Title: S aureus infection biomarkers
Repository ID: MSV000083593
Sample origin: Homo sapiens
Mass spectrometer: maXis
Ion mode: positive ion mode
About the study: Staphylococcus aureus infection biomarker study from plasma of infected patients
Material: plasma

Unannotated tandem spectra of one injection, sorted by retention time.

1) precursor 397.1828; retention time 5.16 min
Mz 83.0456 Int 5
Mz 133.9706 Int 5
Mz 143.0565 Int 7
Mz 184.0673 Int 5
Mz 189.0771 Int 5
Mz 225.1107 Int 5
Mz 259.0861 Int 7
Mz 267.9179 Int 5
Mz 269.1429 Int 6
Mz 309.9431 Int 5
Mz 311.9486 Int 5
Mz 397.1820 Int 100

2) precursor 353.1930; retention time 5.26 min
Mz 114.1302 Int 5
Mz 135.1174 Int 6
Mz 234.2238 Int 11
Mz 236.2365 Int 100
Mz 237.2411 Int 24
Mz 353.1913 Int 23

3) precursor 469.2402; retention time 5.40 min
Mz 245.0715 Int 5
Mz 261.0409 Int 5
Mz 286.1235 Int 6
Mz 297.1731 Int 13
Mz 365.1082 Int 5
Mz 411.2053 Int 8
Mz 469.2401 Int 100

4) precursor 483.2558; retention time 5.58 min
Mz 277.1009 Int 3
Mz 297.1608 Int 7
Mz 298.1674 Int 4
Mz 315.2198 Int 3
Mz 319.1479 Int 3
Mz 337.1991 Int 19
Mz 425.2011 Int 4
Mz 483.2573 Int 100

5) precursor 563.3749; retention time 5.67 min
Mz 101.0598 Int 4
Mz 133.0829 Int 6
Mz 211.1358 Int 4
Mz 259.0769 Int 5
Mz 339.2155 Int 4
Mz 563.3760 Int 100

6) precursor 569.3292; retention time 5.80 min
Mz 133.0914 Int 5
Mz 184.0709 Int 4
Mz 277.0782 Int 3
Mz 294.9886 Int 3
Mz 297.1659 Int 3
Mz 369.8877 Int 3
Mz 377.0889 Int 3
Mz 513.2357 Int 5
Mz 551.3127 Int 3
Mz 567.3096 Int 11
Mz 569.3311 Int 100

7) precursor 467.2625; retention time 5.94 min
Mz 104.1060 Int 1
Mz 124.9999 Int 1
Mz 184.0727 Int 13
Mz 211.0944 Int 1
Mz 257.1731 Int 2
Mz 258.1751 Int 1
Mz 279.1577 Int 1
Mz 285.2382 Int 1
Mz 297.1599 Int 1
Mz 467.2606 Int 100

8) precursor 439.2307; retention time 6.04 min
Mz 215.1307 Int 3
Mz 242.8752 Int 3
Mz 283.1513 Int 5
Mz 297.1663 Int 3
Mz 311.1831 Int 5
Mz 353.1934 Int 6
Mz 437.2507 Int 12
Mz 439.2346 Int 100

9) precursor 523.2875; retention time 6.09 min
Mz 85.0662 Int 3
Mz 99.0823 Int 4
Mz 113.0534 Int 3
Mz 124.9957 Int 3
Mz 147.1018 Int 3
Mz 159.1371 Int 3
Mz 177.1059 Int 3
Mz 184.0729 Int 19
Mz 189.1212 Int 3
Mz 221.0672 Int 3
Mz 523.2863 Int 100

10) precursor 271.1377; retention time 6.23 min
Mz 107.0809 Int 4
Mz 153.0226 Int 8
Mz 181.0271 Int 5
Mz 189.0435 Int 27
Mz 190.9624 Int 5
Mz 199.0244 Int 7
Mz 201.0468 Int 7
Mz 207.0556 Int 11
Mz 209.0466 Int 24
Mz 211.1339 Int 4
Mz 217.0364 Int 7
Mz 217.0719 Int 9
Mz 227.0567 Int 56
Mz 229.1421 Int 15
Mz 245.0682 Int 100
Mz 246.0712 Int 7
Mz 263.0822 Int 29
Mz 264.0851 Int 8

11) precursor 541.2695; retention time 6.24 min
Mz 124.9979 Int 4
Mz 146.9814 Int 16
Mz 184.0730 Int 100
Mz 185.0759 Int 2
Mz 331.1423 Int 8
Mz 337.2736 Int 12
Mz 338.2782 Int 3
Mz 467.2743 Int 2
Mz 483.2402 Int 6
Mz 484.2583 Int 2
Mz 541.2737 Int 8

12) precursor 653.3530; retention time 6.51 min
Mz 103.0368 Int 4
Mz 104.0781 Int 4
Mz 110.0316 Int 4
Mz 146.9850 Int 4
Mz 147.0947 Int 4
Mz 184.0738 Int 6
Mz 229.1468 Int 5
Mz 240.1037 Int 6
Mz 394.2390 Int 4
Mz 425.2216 Int 23
Mz 445.0462 Int 4
Mz 465.2422 Int 7
Mz 493.2717 Int 4
Mz 509.2773 Int 4
Mz 543.5586 Int 4
Mz 651.3277 Int 8
Mz 651.4018 Int 4
Mz 653.3561 Int 100

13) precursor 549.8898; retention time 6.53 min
Mz 89.0582 Int 30
Mz 125.0001 Int 18
Mz 129.0550 Int 39
Mz 133.0855 Int 26
Mz 145.1232 Int 35
Mz 151.0740 Int 18
Mz 173.1168 Int 17
Mz 177.1135 Int 40
Mz 184.0716 Int 100
Mz 185.0739 Int 34
Mz 189.1142 Int 30
Mz 191.1221 Int 21
Mz 257.1677 Int 28
Mz 271.1965 Int 21
Mz 343.2486 Int 26
Mz 373.2353 Int 22
Mz 511.2180 Int 20
Mz 512.3227 Int 21

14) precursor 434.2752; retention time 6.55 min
Mz 97.1011 Int 14
Mz 101.0584 Int 34
Mz 107.0873 Int 5
Mz 125.0947 Int 39
Mz 126.1007 Int 6
Mz 129.0550 Int 31
Mz 153.0892 Int 9
Mz 157.1211 Int 11
Mz 171.1016 Int 4
Mz 184.0747 Int 5
Mz 185.1148 Int 16
Mz 203.1278 Int 41
Mz 204.1319 Int 6
Mz 215.1278 Int 26
Mz 216.1363 Int 4
Mz 239.1628 Int 8
Mz 271.1898 Int 100
Mz 272.1913 Int 18

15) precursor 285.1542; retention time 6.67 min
Mz 107.0839 Int 5
Mz 153.0241 Int 7
Mz 165.0214 Int 5
Mz 171.0296 Int 9
Mz 189.0431 Int 23
Mz 199.0650 Int 7
Mz 201.0392 Int 8
Mz 209.0477 Int 28
Mz 215.0615 Int 9
Mz 227.0600 Int 64
Mz 228.0621 Int 12
Mz 231.0522 Int 4
Mz 245.0687 Int 100
Mz 246.0722 Int 13
Mz 247.0757 Int 7
Mz 263.0795 Int 56
Mz 264.0848 Int 5
Mz 273.1012 Int 6

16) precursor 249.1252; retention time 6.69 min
Mz 107.0886 Int 7
Mz 153.0225 Int 25
Mz 165.0219 Int 12
Mz 171.0324 Int 26
Mz 179.0419 Int 9
Mz 183.0351 Int 19
Mz 189.0446 Int 72
Mz 190.0467 Int 7
Mz 191.0371 Int 10
Mz 201.0390 Int 17
Mz 207.0542 Int 8
Mz 209.0487 Int 42
Mz 215.0599 Int 8
Mz 227.0596 Int 66
Mz 228.0599 Int 13
Mz 241.0730 Int 11
Mz 245.0694 Int 100
Mz 246.0678 Int 7

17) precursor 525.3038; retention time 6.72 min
Mz 104.1064 Int 13
Mz 124.9993 Int 7
Mz 184.0726 Int 100
Mz 185.0759 Int 11
Mz 339.2862 Int 2
Mz 522.3517 Int 5
Mz 523.3524 Int 3
Mz 525.3015 Int 20

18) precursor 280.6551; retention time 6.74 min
Mz 104.1054 Int 44
Mz 112.9895 Int 14
Mz 118.9199 Int 13
Mz 125.0003 Int 15
Mz 131.0001 Int 15
Mz 136.9319 Int 18
Mz 154.9381 Int 7
Mz 162.9481 Int 13
Mz 163.0163 Int 6
Mz 166.0643 Int 8
Mz 172.9538 Int 16
Mz 180.9567 Int 9
Mz 184.0729 Int 100
Mz 190.9592 Int 26
Mz 192.9567 Int 16
Mz 198.9661 Int 35
Mz 216.9764 Int 20
Mz 228.9791 Int 18

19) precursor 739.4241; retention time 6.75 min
Mz 89.0569 Int 3
Mz 104.1058 Int 5
Mz 133.0837 Int 7
Mz 145.1190 Int 3
Mz 146.9819 Int 2
Mz 147.1034 Int 5
Mz 159.1354 Int 4
Mz 184.0722 Int 13
Mz 203.1660 Int 4
Mz 257.1668 Int 4
Mz 262.0844 Int 3
Mz 340.1272 Int 2
Mz 429.2488 Int 2
Mz 478.3342 Int 2
Mz 485.2656 Int 3
Mz 721.4040 Int 4
Mz 737.4110 Int 5
Mz 739.4233 Int 100

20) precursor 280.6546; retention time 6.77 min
Mz 86.0958 Int 6
Mz 87.0866 Int 5
Mz 104.1103 Int 8
Mz 107.0810 Int 5
Mz 124.9956 Int 6
Mz 131.0005 Int 8
Mz 149.0226 Int 100
Mz 150.0295 Int 6
Mz 154.9403 Int 8
Mz 162.9454 Int 5
Mz 163.0095 Int 4
Mz 172.9522 Int 14
Mz 174.9882 Int 4
Mz 180.9581 Int 8
Mz 184.0723 Int 21
Mz 190.9628 Int 16
Mz 216.9786 Int 10
Mz 228.9830 Int 8

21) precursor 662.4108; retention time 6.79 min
Mz 89.0621 Int 6
Mz 125.0956 Int 11
Mz 133.0863 Int 7
Mz 171.1014 Int 10
Mz 184.0739 Int 6
Mz 189.1111 Int 39
Mz 201.1118 Int 14
Mz 221.1527 Int 10
Mz 239.1643 Int 15
Mz 257.1736 Int 100
Mz 258.1779 Int 19
Mz 343.2494 Int 9
Mz 409.2524 Int 4
Mz 427.2699 Int 44
Mz 428.2709 Int 10
Mz 457.2814 Int 22
Mz 513.3427 Int 70
Mz 514.3466 Int 28

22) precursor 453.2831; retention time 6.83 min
Mz 147.0737 Int 4
Mz 156.0094 Int 4
Mz 309.1208 Int 4
Mz 453.2809 Int 100

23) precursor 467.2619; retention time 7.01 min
Mz 98.1051 Int 3
Mz 123.0517 Int 3
Mz 123.1160 Int 3
Mz 125.0912 Int 6
Mz 131.0819 Int 3
Mz 135.1192 Int 4
Mz 153.0933 Int 3
Mz 162.9922 Int 4
Mz 219.1778 Int 3
Mz 225.1109 Int 35
Mz 226.1118 Int 7
Mz 243.1611 Int 18
Mz 244.1664 Int 4
Mz 247.0269 Int 3
Mz 265.1397 Int 4
Mz 465.2798 Int 27
Mz 467.2623 Int 100

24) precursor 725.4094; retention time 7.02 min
Mz 89.0603 Int 2
Mz 133.0858 Int 6
Mz 147.0994 Int 2
Mz 159.1372 Int 2
Mz 177.1101 Int 3
Mz 184.0738 Int 13
Mz 189.1121 Int 2
Mz 191.1305 Int 2
Mz 215.1262 Int 3
Mz 229.1421 Int 3
Mz 257.1711 Int 3
Mz 361.2700 Int 4
Mz 411.1816 Int 3
Mz 412.2073 Int 2
Mz 451.2271 Int 3
Mz 544.5076 Int 2
Mz 668.4960 Int 2
Mz 725.4087 Int 100

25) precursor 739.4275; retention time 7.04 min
Mz 89.0561 Int 1
Mz 133.0834 Int 1
Mz 177.1127 Int 1
Mz 184.0716 Int 3
Mz 191.1249 Int 1
Mz 211.1352 Int 1
Mz 229.1464 Int 1
Mz 315.2113 Int 1
Mz 426.2200 Int 1
Mz 441.2849 Int 1
Mz 453.2490 Int 1
Mz 483.2522 Int 1
Mz 493.2804 Int 1
Mz 681.3696 Int 1
Mz 737.4064 Int 3
Mz 739.4245 Int 100

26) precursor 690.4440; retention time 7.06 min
Mz 125.0957 Int 8
Mz 153.0918 Int 8
Mz 171.1021 Int 17
Mz 184.0736 Int 16
Mz 189.1116 Int 28
Mz 211.1323 Int 9
Mz 221.1523 Int 9
Mz 229.1433 Int 100
Mz 230.1464 Int 9
Mz 239.1624 Int 9
Mz 257.1746 Int 51
Mz 399.2390 Int 22
Mz 427.2669 Int 37
Mz 428.2706 Int 8
Mz 485.3096 Int 34
Mz 486.3193 Int 8
Mz 513.3455 Int 9
Mz 655.4082 Int 22

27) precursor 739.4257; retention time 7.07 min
Mz 89.0592 Int 1
Mz 184.0719 Int 1
Mz 189.1129 Int 1
Mz 229.1414 Int 1
Mz 257.1743 Int 1
Mz 323.2198 Int 1
Mz 425.2206 Int 2
Mz 426.2195 Int 1
Mz 441.2912 Int 1
Mz 453.2518 Int 2
Mz 507.2863 Int 1
Mz 511.2910 Int 5
Mz 512.2928 Int 2
Mz 525.3055 Int 1
Mz 551.3177 Int 3
Mz 601.5233 Int 1
Mz 737.4108 Int 3
Mz 739.4236 Int 100

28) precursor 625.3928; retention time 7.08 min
Mz 283.1505 Int 1
Mz 289.9419 Int 1
Mz 323.2173 Int 2
Mz 325.2361 Int 2
Mz 351.9620 Int 1
Mz 393.9691 Int 2
Mz 413.9752 Int 1
Mz 415.9715 Int 1
Mz 455.9934 Int 2
Mz 475.9918 Int 1
Mz 477.9886 Int 2
Mz 540.0051 Int 8
Mz 541.0094 Int 2
Mz 558.0134 Int 2
Mz 622.0303 Int 45
Mz 623.0336 Int 13
Mz 625.3928 Int 100

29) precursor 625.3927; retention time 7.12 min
Mz 331.9564 Int 3
Mz 393.9724 Int 3
Mz 415.9727 Int 2
Mz 435.2715 Int 5
Mz 455.9918 Int 3
Mz 467.2657 Int 3
Mz 475.9914 Int 4
Mz 477.9955 Int 6
Mz 479.0018 Int 2
Mz 540.0074 Int 13
Mz 541.0103 Int 4
Mz 558.0156 Int 5
Mz 622.0294 Int 100
Mz 623.0323 Int 28
Mz 623.3752 Int 23
Mz 625.3926 Int 72

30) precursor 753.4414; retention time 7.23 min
Mz 184.0732 Int 31
Mz 185.0741 Int 1
Mz 229.1462 Int 1
Mz 439.2279 Int 1
Mz 467.2587 Int 3
Mz 479.2620 Int 1
Mz 507.2866 Int 1
Mz 525.3102 Int 4
Mz 526.3040 Int 1
Mz 565.3395 Int 2
Mz 566.3394 Int 1
Mz 751.4284 Int 2
Mz 753.4408 Int 100
